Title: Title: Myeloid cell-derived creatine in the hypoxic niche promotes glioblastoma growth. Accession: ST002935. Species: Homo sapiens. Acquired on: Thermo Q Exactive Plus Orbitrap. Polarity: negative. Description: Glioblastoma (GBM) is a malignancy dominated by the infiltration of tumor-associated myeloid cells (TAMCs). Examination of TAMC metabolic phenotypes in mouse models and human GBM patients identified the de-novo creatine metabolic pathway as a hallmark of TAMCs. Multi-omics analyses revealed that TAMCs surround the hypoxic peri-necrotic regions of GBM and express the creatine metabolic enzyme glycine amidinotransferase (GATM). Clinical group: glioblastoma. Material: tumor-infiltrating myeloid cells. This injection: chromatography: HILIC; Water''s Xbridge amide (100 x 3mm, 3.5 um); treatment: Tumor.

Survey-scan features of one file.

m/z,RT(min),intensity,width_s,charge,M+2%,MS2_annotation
156.0279,10.07,7.1e5,11,-,-,
283.0288,10.07,5.9e5,43,-,-,
649.0122,10.07,5.6e5,27,-,-,
127.0013,10.10,8.3e6,50,-,-,
130.0874,10.10,3.1e6,144,1,-,C6H12NO2-
141.0109,10.13,4.8e6,9,-,-,
118.9696,10.13,1.3e6,63,-,-,
365.0321,10.13,5.1e5,40,-,-,
128.0354,10.16,2.2e6,59,-,-,
179.0382,10.19,3.5e6,69,-,-,
141.0076,10.19,1.2e6,19,-,-,
140.8417,10.19,9.6e5,13,-,-,
141.0043,10.19,5.0e5,24,-,-,
526.9883,10.19,4.8e5,16,-,-,
447.0356,10.19,4.0e5,18,-,-,
140.9731,10.22,1.8e6,22,-,-,
731.0163,10.22,5.0e5,27,-,-,
209.0044,10.25,2.1e6,57,-,-,
119.0170,10.25,1.3e6,69,-,-,
280.9789,10.25,1.0e6,55,-,-,
145.0619,10.25,4.6e5,7,-,-,C5H9N2O3-
141.0608,10.28,1.8e6,16,-,-,
170.0436,10.28,6.4e5,46,-,-,
227.0649,10.28,5.6e5,9,-,-,
364.9792,10.28,3.8e5,14,-,-,
127.9965,10.31,8.2e5,57,-,-,
265.0750,10.31,5.2e5,27,-,-,
140.9973,10.34,6.9e5,30,-,-,
264.0159,10.34,3.0e5,25,-,-,
141.0112,10.40,4.8e6,34,-,-,
174.0376,10.40,6.2e5,52,-,-,
373.0110,10.43,1.6e6,53,-,-,
141.0353,10.43,9.1e5,29,-,-,
362.9823,10.43,8.7e5,59,-,-,
141.0055,10.43,7.2e5,59,-,-,
891.0314,10.43,3.7e5,48,-,-,
416.0228,10.43,3.4e5,12,-,-,
141.0216,10.46,4.2e6,61,-,-,
140.9718,10.46,2.3e6,25,-,-,
141.0093,10.46,1.9e6,27,-,-,
